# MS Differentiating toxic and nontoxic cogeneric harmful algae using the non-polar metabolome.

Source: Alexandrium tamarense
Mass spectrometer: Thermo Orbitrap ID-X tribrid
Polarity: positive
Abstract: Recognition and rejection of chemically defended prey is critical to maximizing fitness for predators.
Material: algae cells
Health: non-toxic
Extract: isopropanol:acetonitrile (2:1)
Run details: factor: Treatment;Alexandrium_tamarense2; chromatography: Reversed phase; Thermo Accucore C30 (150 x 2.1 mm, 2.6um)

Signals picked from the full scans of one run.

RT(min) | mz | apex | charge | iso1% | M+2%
0.73 | 170.066 | 3.3e6 | 1 | 6 | 15
0.73 | 252.144 | 2.1e6 | 1 | 9 | -
0.73 | 223.989 | 1.6e6 | 1 | 26 | 26
0.73 | 242.000 | 1.3e6 | 1 | 26 | 24
0.73 | 284.047 | 7.9e5 | 1 | 25 | 29
0.73 | 265.016 | 7.4e5 | 1 | 24 | -
0.74 | 151.035 | 3.7e6 | 1 | 8 | 19
0.74 | 245.113 | 3.0e6 | 1 | 10 | -
0.74 | 202.180 | 1.7e6 | 1 | 11 | -
0.74 | 227.139 | 1.4e6 | - | - | -
0.74 | 179.074 | 1.2e6 | - | - | -
0.74 | 166.086 | 1.2e6 | - | - | -
0.74 | 274.018 | 8.5e5 | - | - | -
0.74 | 658.411 | 8.3e5 | 2 | 70 | -
0.74 | 254.987 | 8.1e5 | 1 | 24 | 54
0.74 | 533.340 | 7.8e5 | 2 | 73 | -
0.74 | 190.056 | 7.6e5 | - | - | -
0.75 | 174.149 | 1.5e6 | 1 | 11 | -
0.75 | 194.118 | 9.5e5 | - | - | -
0.75 | 636.398 | 8.8e5 | 2 | 69 | -
0.75 | 569.314 | 8.7e5 | - | - | -
0.75 | 489.314 | 8.5e5 | 2 | 45 | -
0.75 | 613.341 | 7.4e5 | - | - | -
0.76 | 349.183 | 4.8e6 | 1 | 13 | -
0.76 | 393.210 | 4.1e6 | 1 | 22 | -
0.76 | 437.236 | 2.2e6 | 1 | 22 | -
0.76 | 481.262 | 1.6e6 | - | - | -
0.76 | 184.032 | 1.5e6 | - | - | -
0.76 | 784.490 | 1.3e6 | 1 | 52 | -
0.76 | 525.288 | 1.1e6 | 1 | 30 | -
0.76 | 329.134 | 1.0e6 | - | - | -
0.76 | 916.569 | 9.7e5 | 1 | 55 | -
0.76 | 511.327 | 8.0e5 | 2 | 61 | -
0.76 | 1004.621 | 7.4e5 | 1 | 54 | -
0.77 | 608.385 | 6.0e6 | 1 | 29 | 5
0.77 | 652.411 | 5.2e6 | 1 | 28 | -
0.77 | 227.057 | 4.0e6 | - | - | -
0.77 | 696.438 | 3.0e6 | 1 | 33 | 9
0.77 | 171.044 | 2.8e6 | 1 | 11 | 11
0.77 | 305.157 | 2.6e6 | 1 | 16 | -
0.77 | 213.091 | 2.6e6 | 1 | 14 | 17
0.77 | 153.034 | 2.5e6 | 1 | 17 | 16
0.77 | 409.183 | 2.0e6 | - | - | -
0.77 | 740.464 | 2.0e6 | 1 | 41 | 7
0.77 | 260.113 | 1.8e6 | 1 | 15 | -
0.77 | 365.157 | 1.6e6 | 1 | 14 | -
0.77 | 341.037 | 1.4e6 | - | - | -
0.77 | 828.516 | 1.4e6 | 1 | 46 | -
0.77 | 261.131 | 1.2e6 | - | - | -
0.77 | 872.542 | 1.1e6 | 1 | 45 | -
0.77 | 701.494 | 1.1e6 | 1 | 56 | -
0.77 | 960.595 | 9.2e5 | 1 | 51 | -
0.78 | 283.175 | 5.4e6 | 1 | 12 | -
0.78 | 371.228 | 4.2e6 | 1 | 20 | -
0.78 | 300.202 | 3.2e6 | 1 | 15 | -
0.78 | 351.066 | 3.0e6 | 1 | 29 | 30
0.78 | 372.259 | 1.7e6 | 1 | 15 | -
0.78 | 239.149 | 1.7e6 | 1 | 15 | -
0.78 | 332.129 | 1.6e6 | 1 | 22 | -
0.78 | 416.285 | 1.3e6 | - | - | -
0.78 | 415.254 | 9.9e5 | - | - | -
0.78 | 343.034 | 7.9e5 | - | - | -
0.78 | 267.014 | 7.3e5 | 1 | 27 | 39
0.79 | 453.845 | 3.0e6 | - | - | -
0.79 | 238.086 | 2.4e6 | - | - | -
0.79 | 905.680 | 1.4e6 | 1 | 56 | -
0.79 | 696.538 | 1.2e6 | 1 | 29 | -
0.79 | 498.401 | 9.3e5 | - | - | -
0.79 | 328.233 | 9.1e5 | - | - | -
0.79 | 308.041 | 7.6e5 | - | - | -
0.80 | 227.175 | 5.7e6 | 1 | 11 | -
0.80 | 290.160 | 2.6e6 | - | - | -
0.80 | 216.123 | 2.2e6 | - | - | -
0.80 | 304.175 | 1.6e6 | - | - | -
0.80 | 724.570 | 1.3e6 | 1 | 51 | -
0.80 | 287.149 | 1.0e6 | - | - | -
0.81 | 213.112 | 2.1e6 | - | - | -
0.81 | 230.139 | 2.0e6 | - | - | -
0.81 | 286.165 | 1.9e6 | - | - | -
0.81 | 260.149 | 1.4e6 | - | - | -
0.81 | 195.102 | 7.9e5 | - | - | -
0.82 | 272.149 | 3.4e6 | 1 | 14 | -
0.82 | 227.128 | 3.3e6 | 1 | 14 | -
0.82 | 255.123 | 2.7e6 | 1 | 16 | -
0.82 | 329.159 | 8.1e5 | - | - | -
0.83 | 272.186 | 3.4e6 | 1 | 12 | -
0.83 | 332.170 | 3.1e6 | 1 | 17 | -
0.83 | 314.196 | 2.8e6 | 1 | 17 | -
0.83 | 346.186 | 2.5e6 | 1 | 21 | -
0.83 | 269.138 | 2.2e6 | - | - | -
0.83 | 244.154 | 2.1e6 | - | - | -
0.83 | 257.138 | 2.0e6 | - | - | -
0.83 | 271.154 | 1.8e6 | - | - | -
0.83 | 191.107 | 1.6e6 | - | - | -
0.83 | 209.117 | 1.5e6 | - | - | -
0.83 | 388.197 | 1.3e6 | - | - | -
0.83 | 334.186 | 1.3e6 | - | - | -
0.83 | 344.170 | 1.0e6 | - | - | -
0.84 | 316.212 | 4.3e6 | 1 | 18 | -
0.84 | 360.202 | 4.2e6 | - | - | -
0.84 | 300.181 | 3.9e6 | 1 | 16 | -
0.84 | 288.181 | 3.6e6 | 1 | 14 | -
0.84 | 404.228 | 3.0e6 | - | - | -
0.84 | 302.160 | 2.2e6 | - | - | -
0.84 | 390.212 | 2.2e6 | 1 | 18 | -
0.84 | 313.165 | 1.7e6 | 1 | 29 | -
0.84 | 348.202 | 1.7e6 | 1 | 20 | -
0.84 | 281.138 | 1.3e6 | - | - | -
0.84 | 298.165 | 1.0e6 | - | - | -
0.84 | 235.133 | 9.9e5 | - | - | -
0.84 | 251.128 | 9.5e5 | - | - | -
0.84 | 229.143 | 8.7e5 | - | - | -
0.84 | 311.149 | 8.6e5 | - | - | -
0.84 | 237.112 | 8.1e5 | - | - | -
0.84 | 286.201 | 5.9e6 | 1 | 17 | -
0.84 | 258.170 | 5.6e6 | 1 | 10 | -
0.84 | 223.133 | 3.5e6 | 1 | 14 | -
0.84 | 205.122 | 3.4e6 | 1 | 13 | -
0.84 | 315.180 | 2.8e6 | 1 | 16 | 27
0.84 | 283.154 | 2.8e6 | 1 | 19 | -
0.84 | 297.170 | 2.8e6 | 1 | 17 | -
0.84 | 237.149 | 2.5e6 | - | - | -
0.84 | 239.128 | 2.4e6 | - | - | -
0.84 | 253.143 | 2.3e6 | 1 | 17 | -
0.84 | 299.149 | 1.8e6 | - | - | -
0.84 | 256.154 | 1.4e6 | - | - | -
0.84 | 392.228 | 1.3e6 | - | - | -
0.84 | 314.160 | 1.3e6 | - | - | -
0.84 | 265.144 | 1.2e6 | - | - | -
0.84 | 211.133 | 1.1e6 | - | - | -
0.84 | 326.196 | 1.0e6 | - | - | -
0.84 | 169.086 | 1.0e6 | - | - | -
0.84 | 284.186 | 9.6e5 | - | - | -
0.84 | 359.206 | 9.5e5 | - | - | -
0.84 | 221.117 | 8.9e5 | - | - | -
0.84 | 290.196 | 8.7e5 | - | - | -
0.84 | 398.217 | 8.7e5 | - | - | -
0.84 | 384.202 | 7.5e5 | - | - | -
0.84 | 374.181 | 7.4e5 | - | - | -
0.85 | 376.233 | 6.1e6 | 1 | 20 | -
0.85 | 374.217 | 5.7e6 | 1 | 20 | -
0.85 | 344.207 | 5.0e6 | 1 | 22 | -
0.85 | 255.159 | 4.3e6 | 1 | 16 | -
0.85 | 316.175 | 4.2e6 | 1 | 18 | -
0.85 | 358.222 | 4.0e6 | 1 | 27 | -
0.85 | 330.191 | 3.8e6 | 1 | 22 | -
0.85 | 430.244 | 3.7e6 | 1 | 16 | -
0.85 | 328.212 | 3.1e6 | - | - | -
0.85 | 416.228 | 2.4e6 | 1 | 23 | -
0.85 | 372.202 | 2.4e6 | 1 | 21 | -
0.85 | 341.196 | 2.1e6 | - | - | -
0.85 | 462.270 | 2.1e6 | 1 | 21 | -
0.85 | 301.165 | 2.1e6 | 1 | 17 | -
0.85 | 448.254 | 2.1e6 | 1 | 21 | -
0.85 | 327.180 | 2.0e6 | 1 | 21 | -
0.85 | 219.138 | 1.9e6 | - | - | -
0.85 | 342.191 | 1.9e6 | 1 | 22 | -
0.85 | 311.185 | 1.8e6 | - | - | -
0.85 | 356.207 | 1.7e6 | - | - | -
0.85 | 295.154 | 1.6e6 | - | - | -
0.85 | 490.265 | 1.5e6 | - | - | -
0.85 | 406.244 | 1.4e6 | - | - | -
0.85 | 279.159 | 1.2e6 | - | - | -
0.85 | 432.223 | 1.2e6 | 1 | 26 | -
0.85 | 193.122 | 1.1e6 | - | - | -
0.85 | 343.175 | 1.1e6 | - | - | -
0.85 | 177.127 | 1.0e6 | - | - | -
0.85 | 444.223 | 1.0e6 | - | - | -
0.85 | 476.249 | 9.6e5 | - | - | -
0.85 | 362.254 | 9.5e5 | - | - | -
0.85 | 492.280 | 9.2e5 | - | - | -
0.85 | 293.175 | 9.1e5 | - | - | -
0.85 | 355.175 | 9.1e5 | - | - | -
0.85 | 420.223 | 8.4e5 | - | - | -
0.85 | 341.159 | 8.3e5 | - | - | -
0.85 | 462.233 | 8.2e5 | - | - | -
0.85 | 197.117 | 8.0e5 | - | - | -
0.85 | 293.138 | 7.9e5 | - | - | -
0.85 | 532.275 | 7.8e5 | - | - | -
0.85 | 514.265 | 7.7e5 | - | - | -
0.85 | 413.217 | 7.3e5 | - | - | -
0.85 | 544.275 | 7.3e5 | - | - | -
0.86 | 300.217 | 4.0e6 | 1 | 18 | -
0.86 | 386.217 | 3.1e6 | 1 | 18 | -
0.86 | 560.343 | 2.8e6 | 1 | 33 | -
0.86 | 400.233 | 2.6e6 | 1 | 23 | -
0.86 | 446.238 | 2.2e6 | 1 | 23 | -
0.86 | 358.186 | 1.8e6 | - | - | -
0.86 | 370.222 | 1.6e6 | - | - | -
0.86 | 402.212 | 1.6e6 | - | - | -
0.86 | 320.207 | 1.5e6 | - | - | -
0.86 | 325.165 | 1.5e6 | 1 | 23 | -
0.86 | 339.180 | 1.5e6 | - | - | -
0.86 | 434.238 | 1.4e6 | - | - | -
0.86 | 428.228 | 1.3e6 | - | - | -
0.86 | 357.191 | 1.3e6 | - | - | -
0.86 | 383.206 | 1.3e6 | - | - | -
0.86 | 456.259 | 1.3e6 | - | - | -
0.86 | 376.197 | 1.2e6 | - | - | -
0.86 | 458.238 | 1.1e6 | - | - | -
0.86 | 442.244 | 1.1e6 | - | - | -
0.86 | 369.191 | 1.1e6 | - | - | -
0.86 | 502.265 | 1.1e6 | - | - | -
0.86 | 298.201 | 1.0e6 | - | - | -
0.86 | 371.206 | 9.9e5 | - | - | -
0.86 | 304.212 | 9.5e5 | - | - | -
0.86 | 414.212 | 9.3e5 | - | - | -
0.86 | 450.270 | 8.4e5 | - | - | -
0.86 | 328.175 | 8.1e5 | - | - | -
0.86 | 397.222 | 8.0e5 | - | - | -
0.86 | 249.149 | 7.6e5 | - | - | -
0.86 | 378.249 | 7.6e5 | - | - | -
0.87 | 402.249 | 5.0e6 | 1 | 21 | -
0.87 | 372.238 | 3.7e6 | 1 | 22 | -
0.87 | 444.259 | 2.8e6 | 1 | 27 | -
0.87 | 460.254 | 2.6e6 | 1 | 16 | -
0.87 | 342.228 | 2.4e6 | 1 | 17 | -
0.87 | 414.249 | 2.4e6 | - | - | -
0.87 | 504.280 | 1.8e6 | - | - | -
0.87 | 518.296 | 1.6e6 | - | - | -
0.87 | 348.238 | 1.6e6 | - | - | -
0.87 | 472.254 | 1.5e6 | 1 | 23 | -
0.87 | 195.138 | 1.4e6 | - | - | -
0.87 | 334.222 | 1.4e6 | - | - | -
0.87 | 530.296 | 1.3e6 | - | - | -
0.87 | 323.185 | 1.2e6 | - | - | -
0.87 | 488.249 | 1.2e6 | - | - | -
0.87 | 534.291 | 1.0e6 | - | - | -
0.87 | 406.280 | 1.0e6 | - | - | -
0.87 | 385.222 | 8.6e5 | - | - | -
0.87 | 478.265 | 8.4e5 | - | - | -
0.87 | 426.249 | 7.6e5 | - | - | -
0.88 | 344.243 | 3.9e6 | - | - | -
0.88 | 418.244 | 3.9e6 | 1 | 29 | -
0.88 | 299.185 | 2.9e6 | 1 | 18 | -
0.88 | 213.149 | 1.2e6 | - | - | -
0.88 | 309.170 | 1.1e6 | - | - | -
0.88 | 562.322 | 1.1e6 | - | - | -
0.88 | 329.215 | 7.5e5 | - | - | -
0.88 | 207.138 | 7.3e5 | - | - | -
0.89 | 446.275 | 4.6e6 | 1 | 21 | -
0.89 | 474.270 | 2.5e6 | 1 | 24 | -
0.89 | 362.217 | 2.5e6 | 1 | 23 | -
0.89 | 364.233 | 2.2e6 | - | - | -
0.89 | 351.180 | 1.7e6 | - | - | -
0.89 | 486.270 | 1.5e6 | - | - | -
0.89 | 546.291 | 1.2e6 | - | - | -
0.89 | 412.233 | 1.2e6 | - | - | -
0.89 | 506.296 | 1.1e6 | - | - | -
0.89 | 516.280 | 1.1e6 | - | - | -
0.89 | 361.205 | 9.6e5 | - | - | -
0.89 | 478.301 | 9.4e5 | 1 | 28 | -
0.89 | 542.296 | 8.5e5 | - | - | -
0.89 | 528.280 | 8.1e5 | - | - | -
0.90 | 388.233 | 5.5e6 | 1 | 21 | -
0.90 | 314.233 | 5.1e6 | - | - | -
0.90 | 269.175 | 5.0e6 | 1 | 17 | -
0.90 | 416.264 | 4.5e6 | 1 | 24 | -
0.90 | 386.254 | 3.3e6 | - | - | -
0.90 | 490.301 | 2.2e6 | 1 | 34 | -
0.90 | 267.159 | 2.0e6 | 1 | 24 | -
0.90 | 370.259 | 2.0e6 | 1 | 25 | -
0.90 | 171.149 | 1.8e6 | - | - | -
0.90 | 356.243 | 1.7e6 | 1 | 24 | -
0.90 | 343.212 | 1.5e6 | - | - | -
0.90 | 281.175 | 1.5e6 | - | - | -
0.90 | 384.238 | 1.5e6 | 1 | 25 | -
0.90 | 233.154 | 1.4e6 | - | - | -
0.90 | 251.164 | 1.3e6 | - | - | -
0.90 | 313.201 | 1.2e6 | - | - | -
0.90 | 560.306 | 1.1e6 | - | - | -
0.90 | 243.159 | 1.0e6 | - | - | -
0.90 | 389.273 | 9.2e5 | - | - | -
0.90 | 609.436 | 8.8e5 | - | - | -
0.90 | 312.217 | 7.8e5 | - | - | -
0.90 | 225.149 | 7.6e5 | - | - | -
0.91 | 392.264 | 2.7e6 | 1 | 17 | -
0.91 | 285.170 | 1.9e6 | - | - | -
0.91 | 500.285 | 1.5e6 | 1 | 30 | -
0.91 | 470.275 | 1.1e6 | - | - | -
0.91 | 475.309 | 8.4e5 | - | - | -
0.91 | 586.322 | 8.2e5 | - | - | -
0.92 | 346.259 | 1.0e6 | - | - | -
0.92 | 440.264 | 8.9e5 | - | - | -
0.93 | 418.280 | 2.1e6 | 1 | 25 | -
0.93 | 420.259 | 1.6e6 | - | - | -
0.93 | 288.217 | 1.3e6 | - | - | -
0.93 | 209.154 | 1.3e6 | - | - | -
0.93 | 272.222 | 1.1e6 | - | - | -
0.93 | 357.227 | 9.3e5 | - | - | -
0.94 | 432.259 | 4.8e6 | 1 | 25 | -
0.94 | 316.248 | 4.7e6 | 1 | 14 | -
0.94 | 404.264 | 4.5e6 | 1 | 22 | -
0.94 | 388.269 | 4.4e6 | - | - | -
0.94 | 432.296 | 3.9e6 | 1 | 25 | -
0.94 | 271.190 | 3.0e6 | 1 | 17 | -
0.94 | 428.264 | 2.5e6 | - | - | -
0.94 | 253.180 | 1.9e6 | - | - | -
0.94 | 227.164 | 1.5e6 | - | - | -
0.94 | 332.243 | 1.5e6 | - | - | -
0.94 | 434.275 | 1.4e6 | - | - | -
0.94 | 257.175 | 1.4e6 | - | - | -
0.94 | 331.231 | 1.3e6 | - | - | -
0.94 | 302.233 | 1.3e6 | - | - | -
0.94 | 398.290 | 1.3e6 | - | - | -
0.94 | 355.212 | 1.3e6 | - | - | -
0.94 | 360.274 | 1.2e6 | - | - | -
0.94 | 353.196 | 9.4e5 | - | - | -
0.94 | 387.257 | 9.3e5 | - | - | -
0.94 | 345.246 | 8.2e5 | - | - | -
0.95 | 460.290 | 4.8e6 | 1 | 26 | -
0.95 | 430.280 | 4.2e6 | - | - | -
0.95 | 400.269 | 3.5e6 | - | - | -
0.95 | 358.259 | 3.1e6 | 1 | 21 | -
0.95 | 458.275 | 2.9e6 | 1 | 31 | -
0.95 | 472.290 | 2.8e6 | - | - | -
0.95 | 428.301 | 2.5e6 | 1 | 32 | -
0.95 | 486.306 | 2.4e6 | 1 | 23 | -
0.95 | 488.285 | 2.3e6 | 1 | 36 | -
0.95 | 476.285 | 2.1e6 | - | - | -
0.95 | 516.317 | 2.1e6 | - | - | -
0.95 | 327.217 | 1.7e6 | - | - | -
0.95 | 398.254 | 1.5e6 | - | - | -
0.95 | 462.306 | 1.5e6 | 1 | 36 | -
0.95 | 544.312 | 1.3e6 | 1 | 34 | -
0.95 | 412.269 | 1.3e6 | - | - | -
0.95 | 542.332 | 1.2e6 | - | - | -
0.95 | 514.301 | 1.2e6 | 1 | 43 | -
0.95 | 588.338 | 1.2e6 | - | - | -
0.95 | 484.290 | 1.0e6 | 1 | 35 | -
0.95 | 602.354 | 9.7e5 | - | - | -
0.95 | 239.164 | 8.5e5 | - | - | -
0.95 | 476.322 | 8.3e5 | - | - | -
0.95 | 367.212 | 8.3e5 | - | - | -
0.95 | 328.248 | 4.2e6 | 1 | 22 | -
0.95 | 372.274 | 3.1e6 | - | - | -
0.95 | 548.307 | 2.5e6 | 1 | 29 | -
0.95 | 408.259 | 1.7e6 | - | - | -
0.95 | 369.227 | 1.1e6 | 1 | 26 | -
0.95 | 534.327 | 1.0e6 | - | - | -
0.95 | 376.269 | 9.4e5 | - | - | -
0.95 | 263.164 | 7.4e5 | - | - | -
0.96 | 283.190 | 3.4e6 | 1 | 19 | -
0.96 | 442.316 | 1.6e6 | - | - | -
0.96 | 295.190 | 1.4e6 | - | - | -
0.96 | 574.322 | 1.2e6 | - | - | -
0.96 | 590.353 | 1.0e6 | - | - | -
0.96 | 498.306 | 1.0e6 | - | - | -
0.97 | 458.311 | 2.2e6 | - | - | -
0.97 | 576.338 | 2.1e6 | 1 | 40 | -
0.97 | 448.290 | 1.9e6 | 1 | 23 | -
0.97 | 532.312 | 1.7e6 | - | - | -
0.97 | 325.201 | 1.6e6 | - | - | -
0.97 | 456.296 | 1.6e6 | 1 | 29 | -
0.97 | 329.196 | 1.3e6 | - | - | -
0.97 | 390.285 | 1.3e6 | - | - | -
0.97 | 558.327 | 1.1e6 | 1 | 37 | -
0.97 | 431.283 | 9.8e5 | - | - | -
0.97 | 279.196 | 9.7e5 | - | - | -
0.97 | 265.180 | 9.7e5 | - | - | -
0.97 | 520.312 | 8.4e5 | - | - | -
0.97 | 401.273 | 8.0e5 | - | - | -
0.97 | 1049.771 | 7.7e5 | - | - | -
0.97 | 616.369 | 7.5e5 | - | - | -
0.97 | 473.294 | 7.5e5 | - | - | -
0.97 | 604.333 | 7.4e5 | - | - | -
0.98 | 588.374 | 3.6e6 | 1 | 31 | -
0.98 | 685.444 | 3.3e6 | 1 | 38 | 29
0.98 | 416.301 | 2.2e6 | 1 | 31 | -
0.98 | 414.285 | 2.2e6 | 1 | 34 | -
0.98 | 442.280 | 1.8e6 | - | - | -
0.98 | 502.337 | 1.8e6 | 1 | 29 | -
0.98 | 573.411 | 1.7e6 | - | - | -
0.98 | 500.322 | 1.7e6 | - | - | -
0.98 | 631.457 | 1.4e6 | 1 | 40 | -
0.98 | 550.335 | 1.2e6 | - | - | -
0.98 | 426.285 | 1.1e6 | - | - | -
0.98 | 667.434 | 9.5e5 | - | - | -
0.98 | 548.343 | 7.9e5 | - | - | -
0.98 | 556.312 | 7.6e5 | - | - | -
0.98 | 477.289 | 7.5e5 | - | - | -
0.99 | 241.180 | 3.2e6 | 1 | 17 | -
0.99 | 474.306 | 2.6e6 | - | - | -
0.99 | 223.169 | 2.6e6 | - | - | -
0.99 | 286.238 | 2.5e6 | 1 | 24 | -
0.99 | 502.301 | 2.3e6 | 1 | 34 | -
0.99 | 504.317 | 1.8e6 | - | - | -
0.99 | 546.327 | 1.4e6 | 1 | 36 | -
0.99 | 544.348 | 1.3e6 | 1 | 36 | -
0.99 | 574.359 | 1.2e6 | 1 | 34 | -
0.99 | 339.217 | 1.1e6 | - | - | -
0.99 | 309.206 | 1.1e6 | - | - | -
0.99 | 586.359 | 8.8e5 | - | - | -
1.00 | 384.274 | 1.9e6 | - | - | -
1.00 | 532.348 | 1.0e6 | - | - | -
1.00 | 556.348 | 9.3e5 | 1 | 36 | -
1.00 | 572.343 | 9.3e5 | 1 | 45 | -
1.01 | 530.332 | 1.5e6 | 1 | 32 | -
1.01 | 484.327 | 1.0e6 | 1 | 34 | -
1.01 | 235.169 | 9.9e5 | - | - | -
